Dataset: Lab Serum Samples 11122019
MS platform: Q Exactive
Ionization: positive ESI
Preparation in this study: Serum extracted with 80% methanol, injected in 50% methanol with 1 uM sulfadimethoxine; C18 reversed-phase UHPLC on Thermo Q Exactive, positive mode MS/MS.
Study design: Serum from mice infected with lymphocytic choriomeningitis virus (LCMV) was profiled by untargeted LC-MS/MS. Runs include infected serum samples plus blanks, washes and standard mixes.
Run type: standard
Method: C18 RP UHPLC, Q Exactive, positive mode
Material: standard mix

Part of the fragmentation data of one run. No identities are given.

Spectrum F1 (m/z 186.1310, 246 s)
61.0112:22 62.9906:5 75.0268:15 77.0060:8 79.0217:57 81.0010:10 84.9603:6 93.0372:62 95.0164:36 96.9957:8 107.0528:12 121.0686:5 145.1044:25 163.1149:100 181.1255:6 186.1319:5

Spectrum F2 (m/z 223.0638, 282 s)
62.8919:4 91.0577:10 97.9915:5 107.9752:5 116.0023:8 134.0123:14 159.0079:22 176.9807:8 177.0185:42 197.0914:5 199.9968:11 207.0329:9 209.0122:12 223.0639:100

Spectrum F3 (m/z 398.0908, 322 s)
276.0910:4 298.0745:15 316.0856:78 328.0846:8 334.0967:20 342.0658:3 346.0963:4 360.0769:6 370.0606:11 388.0696:4 398.0913:100

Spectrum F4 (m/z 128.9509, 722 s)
59.9311:15 69.9343:5 77.0018:10 85.0075:84 86.0070:100 94.0127:10 95.0123:11 97.0159:5 111.9687:33 118.9676:18 123.9661:6
